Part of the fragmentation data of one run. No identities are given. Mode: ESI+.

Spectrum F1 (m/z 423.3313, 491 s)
strong (>30%): 267.1215 277.1217 295.1199 351.0505 369.0713 403.2758 405.2670
medium (5-30%): 237.1164 243.0858 249.2146 265.1035 266.1416 269.1398 271.1467 281.0686 285.1888 291.0759 295.3033 296.1180 307.0851 321.1946 333.1568 337.0986 347.2510 365.1737 380.0531 404.2740 406.2567

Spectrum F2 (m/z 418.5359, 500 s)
strong (>30%): 383.1980 401.1758
medium (5-30%): 221.0811 249.1696 263.1305 264.1558 265.0819 321.1313 329.0863 345.1974 357.2038 371.2325 373.2398 399.2101 400.2216 402.1567
weak (<5%): 275.0797 305.1046 333.1652

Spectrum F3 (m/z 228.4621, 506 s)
strong (>30%): 187.0842 209.1118
medium (5-30%): 127.1096 144.9595 180.1154 191.1779 192.0840

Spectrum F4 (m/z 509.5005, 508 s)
strong (>30%): 203.0023 329.2283 347.2169
medium (5-30%): 330.1698 332.0422 348.1059 348.2936 363.9468 365.0588 366.8986 385.3697 435.8063 446.3327 448.3054 452.1624 456.0950 457.1668 465.1585 467.1770 468.0603 472.2754 479.2910 490.2633 491.1975 492.0629 492.3225 493.2233 504.9057

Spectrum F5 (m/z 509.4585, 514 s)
strong (>30%): 203.0125 490.2448 491.2314 492.1705 493.1441
medium (5-30%): 329.2045 330.2869 346.2513 347.2045 348.2521 348.9985 350.1306 377.0861 378.1239 386.0827 393.1709 410.0719 423.0523 423.2681 426.1138 449.2163 459.1709 462.1179 464.0782 465.1608 473.1724 474.1109 479.4648

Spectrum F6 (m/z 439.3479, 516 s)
strong (>30%): 283.1429 285.1544 303.0845 403.2053 419.2106 421.2374
medium (5-30%): 173.0820 211.0887 263.0993 265.1409 266.1382 267.1409 281.1036 282.1048 284.1402 286.1225 295.0791 304.1295 305.0710 309.1228 311.0978 375.2247 393.0933 395.1859 401.2539 402.2769 420.2606 422.2008

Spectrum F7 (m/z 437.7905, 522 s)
strong (>30%): 283.1362 419.2247
medium (5-30%): 207.1113 281.0994 284.1488 285.1144 303.0695 309.0769 401.2369 403.2130 421.3416
weak (<5%): 161.0356 165.0652 173.1128 189.1580 199.2052 225.1826 239.1256 282.1160 299.1711 407.1389 420.1478

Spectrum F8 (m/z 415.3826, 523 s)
strong (>30%): 119.0986 295.0186 338.0789
medium (5-30%): 127.1360 133.1331 190.0641 227.1172 246.9743 266.0427 268.1079 269.1002 279.1028 287.9903 297.0753 339.0084 396.2306 397.2226 398.1451
weak (<5%): 120.0930 131.0538 228.0891 258.9030 270.9941 277.0264 285.0848 298.1121 324.1324 370.1647

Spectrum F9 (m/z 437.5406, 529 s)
strong (>30%): 283.1156 401.2100 419.1946
medium (5-30%): 199.1119 239.1296 254.1352 263.0014 264.1050 265.1359 267.1214 277.0733 284.2549 285.1400 289.0766 303.0677 349.1742 351.1677 355.1943 365.0969 373.1617 375.1485 391.1707 393.2181 394.1775 402.1068 418.1953 420.2681 421.2523

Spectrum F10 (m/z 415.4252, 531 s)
strong (>30%): 119.1149 288.0701 338.0620 397.2701 398.1850
medium (5-30%): 133.0754 177.1157 228.1660 229.0533 247.0069 268.0588 271.1742 277.1672 286.0966 295.0628 303.0474 305.1649 312.1761 313.9678 315.2040 324.2347 348.0432 352.0716 357.0892 369.1217 371.2025 388.0951 399.1898

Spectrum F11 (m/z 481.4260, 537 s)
strong (>30%): 267.1173 327.1524 421.2478
medium (5-30%): 238.1820 249.1418 268.1589 325.1548 326.1205 328.1386 403.2505 404.2330 422.2116 439.2420 462.1933 463.2321 464.2473
weak (<5%): 239.1279 265.1074 269.1586 285.1332 309.1633 365.1772 367.2188 385.2646 386.3064 422.4000

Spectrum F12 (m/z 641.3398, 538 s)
strong (>30%): 497.3243
medium (5-30%): 379.2275 479.2619 480.3782 496.3096 498.3298 623.3063
weak (<5%): 495.3343 499.2764 624.2623

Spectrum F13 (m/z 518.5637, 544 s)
strong (>30%): 184.0400 500.2735
medium (5-30%): 185.0279 501.2730

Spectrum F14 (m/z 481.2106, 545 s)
strong (>30%): 267.1819 419.1981 421.2365 461.2214 462.2188 463.2614
medium (5-30%): 247.1010 263.0981 265.1385 266.1712 268.0959 307.1949 317.1929 325.1481 326.1554 327.1807 335.1746 383.2628 401.2445 402.2199 403.2809 404.2332 420.1927 422.2333 437.2012 439.2441 464.2291 465.2039

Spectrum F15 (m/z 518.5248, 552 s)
strong (>30%): 184.0504 500.2746 501.2381
weak (<5%): 185.0457 502.2682

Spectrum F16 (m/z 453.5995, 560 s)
strong (>30%): 175.0817
medium (5-30%): 176.0946 279.2103 312.1591 327.1835 409.1924 419.3333 435.2564 436.2418 437.2938
weak (<5%): 133.0812 160.1414 227.1069 239.1156 328.1930 434.2474

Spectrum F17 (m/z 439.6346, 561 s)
strong (>30%): 265.0917 267.1143 393.1905 421.2083 422.2721 423.2720
medium (5-30%): 161.0516 213.0464 225.1008 227.0950 266.1064 277.1498 281.1047 283.1444 285.1925 297.1433 307.0897 333.0817 339.1675 367.1614 377.3128 394.2827 395.1743 402.1680 403.2924 404.2939 405.1863 420.2460

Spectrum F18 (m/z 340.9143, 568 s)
strong (>30%): 155.1259 186.2034
medium (5-30%): 156.1221
weak (<5%): 187.1686

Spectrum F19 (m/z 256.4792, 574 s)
strong (>30%): 121.0842 141.1097 213.0845 219.1477 237.1820 237.2976
medium (5-30%): 145.0531 171.0518 196.9902 199.2067 210.8658 220.0497 237.9913

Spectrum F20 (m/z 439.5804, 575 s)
strong (>30%): 267.1238 284.1277 285.1121 403.2635 421.2259
medium (5-30%): 155.1219 173.1628 213.0914 225.0157 237.1081 249.0278 263.1678 265.0844 268.1257 283.1308 286.1399 293.1233 385.2014 404.2504 422.1714 423.2953
weak (<5%): 193.0958 227.0893 251.1657 266.1203 275.2295 363.1571 377.2126

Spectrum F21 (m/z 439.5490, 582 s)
strong (>30%): 267.1112 284.1642 285.1863 421.2407 422.2296
medium (5-30%): 209.0908 213.1106 223.0698 225.1276 227.0315 237.0675 241.1162 250.1146 263.1306 265.0977 266.0517 268.0848 283.1521 293.1724 375.1665 385.2924 393.1932 394.2375 403.2033 404.2589 405.2873 420.1724 423.2617

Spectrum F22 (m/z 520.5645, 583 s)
strong (>30%): 184.0523 502.2967
medium (5-30%): 185.0472 375.1883 459.2331 461.1954 501.2173 503.3175 504.2914
weak (<5%): 376.1842 432.2339 460.2676 483.2422

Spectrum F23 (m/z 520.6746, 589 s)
strong (>30%): 502.2943 503.3456
medium (5-30%): 184.0388 504.3303

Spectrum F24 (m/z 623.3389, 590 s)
strong (>30%): 349.1125 419.1984 469.1625 621.3592
medium (5-30%): 263.0263 299.1531 312.9747 423.1913
weak (<5%): 192.9583 229.0435 348.1525 477.2707 603.1264 604.2550 605.2939 606.2093

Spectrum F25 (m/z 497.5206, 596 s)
strong (>30%): 183.0934 185.0596 337.2060 478.3353 479.3593
medium (5-30%): 200.0247 215.9099 235.0994 311.2318 335.1531 338.2438 339.1979 363.1673 367.1978 376.2558 393.2367 452.2386 477.2081 480.2162 480.3476 481.2875
weak (<5%): 249.2409 284.0530 312.0531 317.1715 341.2531 401.2231 463.1578

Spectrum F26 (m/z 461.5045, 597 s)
strong (>30%): 305.0865 362.2916 443.2673 444.2719
medium (5-30%): 255.1201 306.0745 317.1832 319.1398 342.2322 347.1937 363.2362 399.2462 407.3092 425.2597 426.3622 441.9946 442.3390 443.8594 445.0899 445.2767
weak (<5%): 256.1455 307.1151 337.1894 387.3495 402.3920 408.1945 417.1523 427.2170

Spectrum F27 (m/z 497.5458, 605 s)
strong (>30%): 480.3786
medium (5-30%): 236.1260 481.3157

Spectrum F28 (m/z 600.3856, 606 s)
strong (>30%): 581.2404 582.3950 583.3923
medium (5-30%): 379.3524 455.3528 528.3729 536.2820 553.3817 554.2274 555.3436 563.2561 564.2317 565.3512 580.4220 583.5847 584.2853
weak (<5%): 201.0517 309.3149 317.1822 341.1140 371.3352 437.3405 452.2391 499.2645 539.1380 566.4788 571.2271 576.5211

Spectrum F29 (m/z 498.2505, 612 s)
strong (>30%): 480.3177 481.3305
medium (5-30%): 184.0700 236.1191 478.3533 479.3508
weak (<5%): 482.3688

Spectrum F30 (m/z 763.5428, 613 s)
strong (>30%): 691.2360 719.2999 720.3032
medium (5-30%): 423.1627 441.2104 477.2762 478.1474 545.1775 563.1727 617.1701 665.2628 692.2073 721.2997 744.3205
weak (<5%): 417.1698 491.1233 495.1899 544.9872 635.1762 647.3122 649.1677 666.1855 716.0828 725.3010 743.2610 743.4543 745.4271 746.2218

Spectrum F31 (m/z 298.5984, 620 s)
strong (>30%): 113.1458 127.0775 152.9596 173.1779 177.0842 278.1352 279.2101 280.1989 296.0217
medium (5-30%): 117.1158 156.1781 164.9278 172.1766 175.0211 178.9980 186.2405 201.0824 237.1779 238.1776 239.1462 245.0843 259.1469 269.2090 278.2385 281.1080 281.2754 282.0845 296.2808

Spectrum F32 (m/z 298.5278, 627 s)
strong (>30%): 196.9906 200.9901 219.1218 220.9588 255.0217 263.2406 270.0842 282.3359 285.0840
medium (5-30%): 151.0532 200.0212 228.2115 254.0482 279.1449 280.0526 281.2086 281.9904

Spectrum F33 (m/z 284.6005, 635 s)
strong (>30%): 181.1780 188.0528 213.0529 239.1498 241.1468 247.1616
medium (5-30%): 143.1458 159.0845 163.1131 179.0835 184.8970 196.9589 230.0518 237.1467 245.0796 248.2088 249.1468 256.9595 265.0868 265.2658

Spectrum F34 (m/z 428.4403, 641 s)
strong (>30%): 309.2399
medium (5-30%): 285.1623 310.2889 409.3228 410.2149 411.2607 412.3595
weak (<5%): 288.2232 311.1876 391.2164

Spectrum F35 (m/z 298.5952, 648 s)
strong (>30%): 183.0942 279.1803
medium (5-30%): 121.0221 125.0530 189.1160 223.1157 241.1471 261.1153 268.3034 270.3036 280.3022 281.1949
weak (<5%): 205.1778 208.9883 230.9277 252.1474

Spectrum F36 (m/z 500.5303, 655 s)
strong (>30%): 419.2192 482.3230 483.3595
medium (5-30%): 236.0858 359.1194 420.2313 421.2130 481.2741 484.2970 485.2637
weak (<5%): 422.2236

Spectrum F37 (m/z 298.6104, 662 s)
strong (>30%): 197.0219 233.2511 261.1420 263.2189 279.1852 280.3081
medium (5-30%): 107.0844 127.0532 139.0842 145.1154 161.2103 199.9597 239.3027 243.1466 255.0217 255.9907 262.0844 265.0845 269.1150 271.1155 279.2750 281.0827 293.8658 295.1337 296.6779

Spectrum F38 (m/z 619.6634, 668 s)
strong (>30%): 499.3548
medium (5-30%): 500.3105 539.3077

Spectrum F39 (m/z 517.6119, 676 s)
strong (>30%): 261.0841 355.3659 406.2118 414.2720 454.4311 472.1199 473.3422 480.8045 481.0634 486.3030 489.0533 498.2750 499.2164 509.7410
medium (5-30%): 166.9606 349.0217 349.2460 354.0847 376.2405 377.9900 388.3981 454.1154 455.3471 471.8660 482.1832 485.4026 499.6656 507.3039

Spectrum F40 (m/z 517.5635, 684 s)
strong (>30%): 263.1885 337.1800 355.2027 463.2825 498.3039 499.2562
medium (5-30%): 245.1931 246.2102 264.1902 265.2112 311.1783 319.2325 338.2594 354.3084 354.8288 356.1294 441.1905 445.3090 464.2135 471.1891 473.3277 481.3331 497.3249 500.3596 501.2908
weak (<5%): 183.1507 443.1682 464.3873

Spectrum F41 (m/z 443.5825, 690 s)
strong (>30%): 424.2924 425.2087
medium (5-30%): 157.0380 203.1484 257.1370 285.2012 301.0736 309.1346 325.1964 325.3896 326.2864 334.2416 341.1420 379.1476 382.3529 383.2852 385.2827 391.3359 395.1676 397.3845 399.3601 400.3747 406.1750 407.2661 409.2744 422.4906 426.2825 427.2651

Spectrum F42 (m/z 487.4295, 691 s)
strong (>30%): 329.1570 341.1917 426.2105 443.3296 445.1725 467.2953 468.2675 469.3750 470.2038 471.2348
medium (5-30%): 261.0792 342.2064 358.1497 364.9593 376.0880 379.1444 385.1922 390.4303 396.1518 409.0945 412.1782 413.1156 425.2840 428.1811 435.3288 442.1224 447.0844 450.3222

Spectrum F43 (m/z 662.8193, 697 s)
strong (>30%): 336.1636 549.2568
medium (5-30%): 218.0727 337.1445 354.1443 449.2033 450.2295 550.2445 645.4114
weak (<5%): 196.0512 551.2323

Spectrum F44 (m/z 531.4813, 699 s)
strong (>30%): 511.3495 512.3109
medium (5-30%): 209.0826 253.0984 313.1615 349.1240 350.2218 371.2582 386.1229 411.2337 413.2755 433.1272 479.1701 486.1995 497.2331 498.1980 501.2676 513.2618 514.3694 529.3217
weak (<5%): 245.1292 255.0836 355.2480 397.2857 420.3274 469.3380 513.4112 515.1764

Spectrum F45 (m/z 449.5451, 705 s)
strong (>30%): 211.1156 268.0461 272.0236 357.1419 384.2964 411.2401 413.3109 429.1349 430.0354 431.0474 431.4305 433.1741
medium (5-30%): 241.2406 267.0443 319.1759 323.1051 324.0829 371.0533 374.1703 385.4292 403.2001 407.2692 412.2194 430.2705 432.0200 432.3067 436.4615 439.0856

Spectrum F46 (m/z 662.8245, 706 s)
strong (>30%): 336.1541 549.2703 551.2769 622.2842 627.3442 642.1575 642.4017 643.3355 644.3548 645.4026
medium (5-30%): 332.1339 333.1863 335.1280 345.1058 449.1469 481.2313 495.2225 543.3186 588.4031 602.3945 603.3599 607.2095 621.2947 628.2212 630.3644 656.8636 659.4425 660.4454

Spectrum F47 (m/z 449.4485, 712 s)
strong (>30%): 430.2054 431.2400 433.3235
medium (5-30%): 186.8971 234.2218 247.0224 249.0213 265.1982 267.9912 278.2723 296.1780 321.0763 332.1403 339.2140 341.2683 366.2158 385.3429 395.3031 402.2307 403.1860 404.1884 407.2674 412.2116 413.2585 414.0606 421.0793 432.0926 432.3246

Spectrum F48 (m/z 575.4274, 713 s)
strong (>30%): 335.2407 363.1683 368.3371 376.1613 393.1104 405.2995 413.2801 455.2650 477.0671 483.8681 486.3984 495.2968 513.4146 515.4089 523.8342 538.2830 541.2887 543.3931 555.2695 556.3958 557.3176 559.2145 575.4194
medium (5-30%): 354.9908 402.1976 487.2722 531.3713 554.9991

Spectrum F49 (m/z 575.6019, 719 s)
strong (>30%): 346.1734 412.2496 413.3206 414.3674 415.1212 427.2975 445.3497 447.2028 455.2393 475.2976 531.4116 533.2772 556.4382 557.2567 558.1804 559.2122
medium (5-30%): 279.0343 307.2557 396.1889 409.3000 442.2417 476.1762 493.0935 493.3012 530.1400 538.3640 547.3233 558.4409

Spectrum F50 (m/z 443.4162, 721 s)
strong (>30%): 423.3444 424.3139 425.2635 426.2865
medium (5-30%): 175.1384 187.9538 199.0450 214.0681 216.0530 219.0789 224.9282 231.0412 261.1079 270.1940 301.1823 315.2355 317.0726 319.1075 351.8344 358.2702 373.1234 381.1239 383.2227 397.1602 407.2542 408.2100 425.7221 432.6932

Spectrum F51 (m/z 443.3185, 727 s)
strong (>30%): 423.2633 424.3156 425.2933
medium (5-30%): 175.0479 186.1922 188.1459 189.1130 213.0675 219.1415 231.1298 271.1387 283.1388 299.1404 300.1801 301.1298 313.2287 317.1699 319.0926 320.1657 339.2201 353.1568 395.2927 397.2737 405.2720 406.3191 407.1965 407.4290 426.2916

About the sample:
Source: Fungi
Instrument: amaZon X
Preparation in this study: Crude extracts of fungal strains in pure culture analysed by UPLC-ESI-MS/MS on an amaZon X ion trap.
Method: UPLC-ESI-MS/MS, amaZon X
Setting: root endosphere isolate
Material: crude extract of pure fungal culture
Study: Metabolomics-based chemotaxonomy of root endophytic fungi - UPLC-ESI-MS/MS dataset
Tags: Endophytes, Fungi
